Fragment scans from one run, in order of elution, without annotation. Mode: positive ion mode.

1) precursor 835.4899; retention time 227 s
215.127 100
835.491 79
133.085 45
303.186 24
259.155 22
216.130 17
89.057 15
817.491 10
177.115 9
833.399 9
391.235 9
435.241 8
818.488 8
189.112 6
195.125 6
493.256 6
134.089 6
181.049 6

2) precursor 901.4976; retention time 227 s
901.497 100
897.539 7
215.129 3
898.542 3
216.135 2
133.086 2
713.386 1
897.478 1
177.111 1
89.059 1
880.522 1
899.550 1
899.472 1
881.516 1
304.180 1
259.153 1
898.403 1

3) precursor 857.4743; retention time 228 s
857.471 100
853.521 2
216.132 2
854.509 2
215.130 2
177.111 1
855.456 1
669.361 1
855.518 1
853.461 1
836.482 1
854.439 1
303.179 1
369.131 1
467.268 1
89.058 1
670.372 1
82.035 1

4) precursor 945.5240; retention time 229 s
945.525 100
941.573 10
942.567 4
215.130 3
943.582 2
133.085 2
259.156 1
216.133 1
89.061 1
924.567 1
177.115 1
943.526 1
304.183 1
451.221 1
347.200 1
941.466 1
221.138 1
335.164 1

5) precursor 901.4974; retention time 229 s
901.498 100
897.549 7
215.128 5
898.549 3
899.537 2
216.129 2
880.521 1
145.087 1
713.400 1
89.060 1
714.400 1
189.109 1
563.303 1
898.438 1
451.272 1
467.236 1
304.167 1
392.230 1

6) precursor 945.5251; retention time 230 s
945.524 100
941.570 7
215.125 3
942.569 3
89.060 1
757.416 1
216.131 1
943.585 1
177.112 1
259.152 1
133.087 1
303.185 1
758.424 1
942.487 1
924.541 1
260.157 1
101.057 1

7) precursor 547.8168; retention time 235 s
215.128 100
133.085 31
530.301 25
89.060 21
530.805 21
216.132 11
121.074 10
177.111 10
189.113 9
527.818 9
347.210 8
125.097 6
519.306 6
539.305 6
97.102 6
420.231 6
259.155 5
171.102 4

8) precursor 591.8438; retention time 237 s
215.127 100
574.326 49
591.838 46
89.059 28
574.824 25
583.331 24
133.085 20
583.835 18
571.848 12
177.111 11
572.349 10
589.345 9
580.859 9
498.286 8
575.326 8
216.135 8
525.284 8
552.319 8

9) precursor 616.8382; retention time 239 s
616.838 100
215.129 47
614.351 22
133.087 20
540.009 19
613.323 19
596.334 17
613.853 16
596.842 15
89.061 13
216.127 10
177.109 10
393.969 10
558.014 10
477.996 8
455.990 8
475.993 7
245.938 7

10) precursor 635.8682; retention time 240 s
215.127 100
635.869 71
627.358 32
618.354 28
133.084 28
89.060 24
618.849 22
177.112 17
633.353 17
633.321 12
615.866 11
259.152 10
632.354 10
625.380 9
627.856 9
596.341 8
619.359 8
303.177 8

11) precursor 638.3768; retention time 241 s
215.127 100
635.346 49
635.863 28
636.362 24
133.087 23
89.060 22
121.075 16
618.351 16
177.113 11
216.130 9
636.863 9
629.374 8
435.255 7
303.180 7
618.866 7
221.138 7
97.101 7
627.367 7

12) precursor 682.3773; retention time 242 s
682.374 100
679.894 45
215.128 43
353.230 43
680.393 30
679.386 26
679.360 24
671.386 15
216.131 10
177.112 9
349.192 8
87.045 8
662.883 7
354.235 6
89.061 6
213.156 6
221.139 6
351.214 6

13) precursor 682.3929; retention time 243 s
679.894 100
215.128 92
679.379 77
353.229 72
680.387 63
133.085 46
89.059 31
177.112 24
662.375 22
671.886 20
351.217 19
671.379 17
216.132 15
663.379 13
303.180 12
662.881 12
649.363 12
674.406 10

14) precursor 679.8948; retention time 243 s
215.129 100
679.888 51
89.060 49
133.087 40
353.228 31
177.111 30
677.381 27
678.373 26
662.371 25
671.380 21
671.884 20
662.874 19
660.396 17
327.198 15
668.897 14
673.399 14
676.419 13
259.155 13

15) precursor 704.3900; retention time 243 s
704.384 100
701.905 34
702.413 32
215.129 27
701.379 24
702.883 12
133.085 11
229.141 11
241.142 8
353.222 7
549.268 7
89.061 7
538.313 6
693.393 6
393.146 6
685.398 6
494.293 6
177.117 6

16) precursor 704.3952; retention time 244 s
704.388 100
701.908 43
215.132 37
702.406 30
89.058 18
701.380 16
177.114 14
693.396 13
684.384 12
133.083 11
700.880 11
216.131 10
137.094 9
702.861 9
125.092 8
90.065 8
87.043 8
693.906 8

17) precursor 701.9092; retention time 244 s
215.126 100
701.903 65
133.085 50
699.367 25
699.427 22
303.172 22
693.912 20
687.411 19
259.157 18
700.364 17
393.216 17
684.910 16
391.222 16
125.099 15
387.195 15
698.381 14
301.163 13
696.891 13

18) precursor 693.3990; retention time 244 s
215.127 100
691.415 59
691.359 55
89.060 52
684.895 45
133.085 33
690.373 26
689.384 21
349.164 19
643.355 19
193.089 18
177.113 17
684.397 16
389.218 16
251.102 16
659.380 15
312.177 15
636.361 15

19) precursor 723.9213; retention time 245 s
721.397 100
215.126 74
133.087 64
720.428 32
184.072 31
720.381 28
397.262 27
89.059 24
267.090 24
721.315 23
722.397 23
722.309 20
216.132 20
475.248 19
723.920 19
435.241 17
525.287 17
706.909 17

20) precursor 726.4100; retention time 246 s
726.402 100
723.403 44
724.412 42
215.130 41
723.913 35
133.085 34
177.115 14
199.144 11
409.253 10
723.965 10
89.059 9
715.411 8
237.112 8
367.169 8
187.111 8
723.303 8
215.087 8
552.308 8

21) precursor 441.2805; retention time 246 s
441.281 100
439.227 26
439.191 14
155.107 12
131.087 10
130.017 9
97.071 8
409.220 8
205.129 8
362.204 8
163.118 7
198.101 7
322.126 7
85.069 7
167.114 7
213.123 7
89.058 7
233.152 7

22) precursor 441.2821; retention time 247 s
441.281 100
439.234 14
89.061 7
80.054 6
121.102 5
163.112 5
354.213 5
417.145 5
165.100 5
145.109 4
423.273 4
125.094 4
183.101 4
342.156 4
169.124 4
175.106 4
439.181 4
210.089 4

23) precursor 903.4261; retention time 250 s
471.190 100
472.194 29
301.095 17
245.068 11
227.060 10
263.083 8
903.433 7
473.203 5
901.494 4
455.224 3
302.102 3
283.091 3
319.099 3
477.202 3
899.474 3
884.530 2
900.492 2
245.139 2

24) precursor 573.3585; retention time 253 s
573.361 100
571.308 16
133.088 5
215.132 5
570.320 5
143.106 4
571.796 4
213.151 3
221.133 3
233.132 3
473.271 3
89.059 3
537.340 3
315.146 3
191.147 2
565.300 2
177.114 2
349.181 2

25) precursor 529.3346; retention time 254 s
529.334 100
527.315 12
89.058 4
215.128 4
526.284 3
177.114 3
133.087 3
213.109 2
123.087 2
527.215 2
345.165 2
239.170 2
321.209 2
321.241 2
478.345 2
493.258 2
526.808 2
522.302 2

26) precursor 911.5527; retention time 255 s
911.555 100
909.531 8
753.416 4
518.319 4
133.088 3
908.559 3
907.501 3
908.618 3
177.113 3
239.161 3
605.195 2
200.097 2
213.118 2
435.235 2
581.292 2
908.463 2
468.206 2
89.064 2

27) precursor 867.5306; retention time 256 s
867.527 100
321.120 6
865.502 5
865.446 4
141.089 4
863.451 3
423.237 3
864.986 3
863.487 3
207.060 3
864.487 3
301.103 3
231.062 3
491.226 3
626.795 3
511.267 3
864.435 3
326.149 3

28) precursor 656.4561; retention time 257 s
239.167 100
199.131 75
503.317 65
653.311 54
653.385 44
654.327 42
621.421 38
654.867 38
213.147 35
603.408 35
321.241 34
133.089 33
353.232 31
215.127 31
281.115 28
181.122 26
604.398 26
190.120 24

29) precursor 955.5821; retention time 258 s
955.580 100
321.240 5
952.540 5
951.465 3
953.530 3
952.470 3
625.344 3
951.622 3
215.131 2
199.137 2
89.059 2
251.105 2
577.397 2
277.167 2
525.311 2
473.244 2
769.910 2
695.271 2

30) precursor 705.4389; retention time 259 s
705.439 100
703.404 8
702.378 7
684.382 2
89.059 2
702.848 2
225.142 2
215.128 2
559.241 2
387.206 2
703.892 2
703.845 2
702.433 2
605.355 2
657.887 2
185.096 2
489.257 2
649.441 2

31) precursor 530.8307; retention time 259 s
239.165 100
199.134 85
442.243 65
529.264 54
528.319 51
343.173 50
155.104 46
277.213 46
89.059 45
388.231 43
493.317 43
529.304 43
133.087 39
511.243 38
443.267 37
354.169 35
143.106 34
189.120 34

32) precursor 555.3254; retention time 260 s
555.326 100
552.316 46
552.818 29
553.317 21
553.275 13
133.085 11
89.058 9
184.075 8
177.111 7
239.166 7
277.218 6
476.271 6
109.102 6
321.241 6
464.259 5
401.219 5
526.321 5
517.316 5

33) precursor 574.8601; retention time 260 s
573.307 100
239.165 98
133.087 81
199.132 73
89.061 53
321.240 52
498.294 50
571.342 45
498.796 45
277.210 41
486.276 39
99.078 38
111.082 38
533.296 33
557.827 33
200.140 32
391.193 32
221.138 32

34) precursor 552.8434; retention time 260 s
551.320 100
199.133 83
551.286 75
550.303 45
239.165 43
184.076 34
456.266 30
99.082 28
155.103 27
476.277 26
133.089 23
534.306 23
550.369 23
277.213 22
551.236 21
549.379 20
177.121 20
215.128 20

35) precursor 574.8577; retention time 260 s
498.794 100
199.131 91
573.331 88
89.059 79
239.162 73
321.242 67
133.083 60
177.110 55
109.099 52
572.347 47
339.257 45
539.288 42
215.130 42
537.298 40
277.217 38
572.307 36
149.135 35
571.340 35

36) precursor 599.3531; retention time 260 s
599.346 100
596.342 32
597.348 22
596.844 17
199.134 12
133.087 9
597.291 9
89.061 8
570.334 7
215.129 7
177.112 6
500.788 6
321.246 6
493.255 6
187.131 5
239.163 5
277.216 5
508.286 5

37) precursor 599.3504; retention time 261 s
599.350 100
596.339 45
596.848 26
597.345 24
199.131 16
239.163 11
321.242 8
277.214 8
215.128 8
520.305 7
89.060 6
570.849 6
500.279 5
521.310 5
508.291 5
339.251 5
133.089 5
508.796 5

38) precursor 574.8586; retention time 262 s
199.133 100
573.352 68
133.087 60
277.218 43
478.272 43
572.324 43
565.828 35
89.059 33
321.247 29
177.114 28
573.295 27
275.197 25
548.329 24
149.095 23
339.245 23
393.217 23
285.103 22
559.266 21

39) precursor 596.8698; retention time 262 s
321.240 100
239.165 90
277.216 80
89.060 75
500.295 63
595.332 51
133.084 51
199.128 46
177.121 45
570.345 41
594.338 40
240.169 39
593.329 39
593.359 38
339.248 37
520.304 35
200.136 34
508.788 31

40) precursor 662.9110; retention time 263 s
661.394 100
659.386 98
199.132 87
660.359 74
586.345 55
586.839 52
321.247 48
233.073 39
660.417 39
239.162 38
659.336 37
89.061 35
215.128 35
145.100 33
177.113 33
660.883 33
505.260 33
625.346 32

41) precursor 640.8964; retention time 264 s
239.164 100
199.132 96
133.085 93
89.061 83
544.314 69
544.814 52
564.333 49
614.378 49
614.885 45
564.835 45
639.357 44
321.244 42
339.248 42
637.340 38
177.113 37
639.301 35
187.135 29
623.312 28

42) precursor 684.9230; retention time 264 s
658.393 100
608.349 95
133.085 80
683.385 79
585.863 71
682.381 67
682.333 66
199.134 64
683.319 59
321.243 56
339.249 56
201.111 52
215.131 52
239.160 52
588.342 52
87.045 51
658.893 50
588.851 44

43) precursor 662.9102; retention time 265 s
321.244 100
661.391 76
661.357 70
199.135 59
133.086 58
586.847 55
239.163 51
586.345 51
339.251 48
636.888 48
89.058 48
564.351 43
566.321 42
636.383 42
660.348 40
583.869 40
277.212 37
659.389 34

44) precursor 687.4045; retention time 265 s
687.402 100
684.900 38
684.390 19
685.406 19
239.164 17
199.130 15
685.347 10
608.356 10
588.343 9
684.338 8
608.860 7
133.085 7
177.110 6
89.057 6
658.898 6
240.165 6
662.903 5
159.117 5

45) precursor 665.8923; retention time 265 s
665.892 100
663.396 41
662.380 36
662.883 36
133.087 28
664.391 21
199.135 16
89.061 12
239.161 10
636.380 10
636.885 10
415.251 9
149.096 9
663.895 9
177.113 9
321.241 9
215.129 8
87.048 7

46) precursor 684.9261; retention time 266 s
89.060 100
658.397 75
199.131 74
239.161 67
608.355 63
588.332 61
682.356 55
321.242 52
585.866 49
683.384 48
608.860 42
588.847 40
133.092 33
681.336 32
215.124 31
609.362 31
658.911 30
340.258 29

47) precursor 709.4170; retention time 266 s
709.416 100
706.408 40
706.925 25
239.164 19
707.406 17
89.060 11
630.373 9
680.415 9
321.236 7
215.127 7
339.251 7
705.421 7
199.137 7
610.355 7
630.874 7
688.415 6
277.093 6
161.129 5

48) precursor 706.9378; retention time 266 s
239.163 100
705.423 88
199.133 86
630.366 86
321.235 85
133.085 61
673.393 43
339.257 41
703.394 41
704.443 36
101.061 36
89.061 33
221.134 32
649.326 32
608.333 31
255.121 29
409.174 29
109.101 28

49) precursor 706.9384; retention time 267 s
705.397 100
680.413 84
704.415 80
705.344 74
239.168 70
133.088 68
199.133 64
680.912 62
703.372 54
321.234 45
610.348 42
215.127 41
625.339 41
630.389 37
704.372 35
690.422 34
277.095 32
704.961 32

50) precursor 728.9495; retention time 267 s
199.131 100
727.392 81
177.112 75
89.059 68
239.166 59
702.427 55
725.389 53
726.383 53
233.071 46
725.876 43
652.884 39
183.136 38
726.459 33
200.136 32
215.128 32
652.381 32
725.345 32
726.977 32

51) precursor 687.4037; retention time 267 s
687.400 100
684.904 43
684.391 40
133.087 34
685.403 23
685.376 21
658.900 19
321.245 16
239.164 16
215.127 15
177.114 15
608.360 14
684.314 11
227.133 10
588.347 10
588.836 10
339.261 9
89.059 9

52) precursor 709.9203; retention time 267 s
709.914 100
706.931 45
706.409 34
707.427 24
707.937 22
199.133 21
707.391 21
708.388 18
215.131 16
630.368 16
321.239 15
239.168 14
680.419 11
89.060 9
707.883 8
223.095 8
133.095 8
681.399 8

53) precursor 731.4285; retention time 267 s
731.427 100
729.428 41
728.416 41
728.939 39
321.246 19
239.162 14
729.926 13
199.133 12
215.127 11
729.354 11
729.862 10
632.365 10
632.853 9
702.929 8
177.116 8
200.132 7
702.421 7
652.383 7

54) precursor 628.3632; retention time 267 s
625.337 100
215.127 96
626.328 76
625.286 58
625.879 49
323.217 41
626.289 38
201.113 33
93.068 32
412.236 30
245.138 28
133.084 28
485.194 25
625.833 25
599.326 24
259.159 23
303.179 22
423.213 22

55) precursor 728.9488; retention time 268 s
728.946 100
199.132 87
215.129 80
133.086 65
725.379 55
99.048 44
727.393 44
727.315 43
89.060 41
632.368 39
221.115 38
652.376 37
433.228 36
527.225 35
125.098 31
726.889 31
239.169 30
438.238 30

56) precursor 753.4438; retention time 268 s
753.439 100
751.441 60
750.432 35
750.937 33
133.090 20
674.404 16
724.447 15
177.124 12
749.454 11
674.909 11
749.881 10
184.073 10
215.126 9
245.071 9
586.828 9
393.214 8
195.119 8
471.282 8

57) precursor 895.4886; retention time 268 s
895.485 100
892.542 8
893.536 6
891.534 5
893.424 4
891.479 3
439.240 3
227.127 3
461.249 3
877.534 3
163.073 2
567.302 2
419.177 2
215.130 2
193.129 2
479.302 2
880.460 2
575.302 2

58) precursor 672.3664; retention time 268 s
672.367 100
670.383 65
215.126 64
669.357 46
133.089 39
669.877 38
669.296 26
201.116 24
227.127 21
87.042 16
398.225 16
89.059 15
177.113 15
365.196 15
284.186 15
653.402 14
657.355 14
199.123 14

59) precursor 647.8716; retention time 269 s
215.128 100
646.337 49
645.336 46
245.146 41
644.855 41
645.391 41
133.089 36
175.096 35
644.367 34
185.118 33
201.109 33
621.341 27
216.130 24
619.359 24
89.057 22
503.278 22
87.044 21
228.127 19

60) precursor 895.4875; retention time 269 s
895.485 100
891.528 8
215.129 7
893.551 7
893.495 6
891.492 5
892.520 5
133.089 4
439.205 3
215.108 3
177.055 3
435.275 3
556.285 3
635.366 3
453.250 2
618.305 2
385.168 2
732.340 2

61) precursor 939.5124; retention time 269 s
939.514 100
215.132 7
935.549 6
937.563 6
751.419 4
89.060 4
936.508 4
936.464 3
303.175 3
937.461 3
936.566 3
493.235 2
752.448 2
260.155 2
521.348 2
684.245 2
937.349 2
197.115 2

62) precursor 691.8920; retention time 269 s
689.374 100
215.127 98
691.889 97
201.114 70
133.084 66
688.410 61
690.332 56
179.109 44
689.848 36
688.887 35
271.161 34
491.285 34
199.129 34
656.380 34
675.395 33
281.098 32
363.165 32
689.892 32

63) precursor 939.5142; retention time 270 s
939.512 100
935.566 13
133.085 6
937.537 6
936.551 6
215.131 5
919.538 4
937.587 4
493.253 4
751.400 3
937.418 3
936.962 3
529.355 3
216.142 3
537.300 3
259.157 3
728.966 2
743.255 2

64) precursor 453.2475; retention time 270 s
453.246 100
451.264 37
227.127 18
125.098 18
121.040 17
451.221 16
85.063 15
181.053 14
219.139 14
399.235 14
435.272 13
189.107 13
403.252 13
433.257 13
133.086 12
156.011 12
435.232 11
451.300 11

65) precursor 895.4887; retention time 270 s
895.489 100
891.519 9
215.131 9
893.456 8
893.548 6
892.508 6
567.307 4
303.185 4
209.076 4
301.188 4
481.245 4
883.965 4
464.766 3
89.060 3
453.256 3
252.172 3
497.224 3
382.167 3

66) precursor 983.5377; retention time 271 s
983.537 100
979.580 12
980.587 7
215.128 5
981.570 4
529.358 3
216.130 3
189.112 3
259.154 2
585.252 2
979.505 2
980.481 2
795.431 2
479.276 2
303.181 2
361.122 2
405.221 2
981.060 2

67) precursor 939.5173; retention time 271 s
939.514 100
935.553 10
215.129 10
935.467 6
937.469 6
936.578 5
937.558 4
271.151 4
936.516 4
936.479 3
617.296 3
475.296 3
136.083 3
393.191 3
641.247 3
334.168 3
363.135 3
303.180 3

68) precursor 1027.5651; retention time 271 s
1027.561 100
215.129 20
1023.619 13
216.128 6
1025.612 5
1025.542 4
303.187 4
259.153 3
209.121 3
369.193 3
1024.612 3
555.269 3
529.360 3
1022.602 3
171.104 2
211.055 2
1023.532 2
287.095 2

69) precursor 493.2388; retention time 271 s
493.245 100
491.282 42
215.126 23
232.125 22
125.098 19
145.081 18
143.108 18
479.258 16
369.126 16
137.098 16
239.161 16
249.111 15
133.099 14
254.160 14
433.224 14
289.189 13
249.186 13
159.078 13

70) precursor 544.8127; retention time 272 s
215.130 100
542.299 38
527.303 36
133.088 32
171.100 31
189.118 29
89.063 28
442.247 28
199.131 22
147.113 20
169.120 17
125.095 16
391.234 16
161.124 16
541.288 16
277.227 15
519.299 15
177.110 15

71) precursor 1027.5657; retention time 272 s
1027.567 100
215.128 8
1023.608 7
1025.605 5
216.130 4
1024.608 3
303.181 3
1023.528 3
89.058 2
201.111 2
513.755 2
533.309 2
611.342 2
241.190 1
285.093 1
656.524 1
259.155 1
457.201 1

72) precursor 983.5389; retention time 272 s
983.534 100
215.127 21
979.568 9
981.559 8
980.578 6
259.152 4
451.226 4
216.131 3
476.256 3
493.243 3
496.253 3
529.340 3
271.148 3
477.287 3
580.311 3
249.147 2
235.136 2
551.761 2

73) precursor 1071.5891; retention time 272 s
1071.587 100
215.129 15
1069.634 8
1067.625 8
1068.640 8
1067.555 5
883.487 4
1068.576 4
303.179 3
1069.558 3
663.345 2
260.158 2
216.129 2
615.272 2
308.171 2
563.377 2
625.298 2
89.064 2

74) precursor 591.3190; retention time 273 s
591.315 100
215.127 39
589.322 25
588.322 18
216.130 15
588.834 13
571.315 9
571.820 9
89.059 8
211.136 8
125.094 7
133.083 7
227.129 7
171.103 6
303.176 6
139.077 6
571.346 6
189.114 6
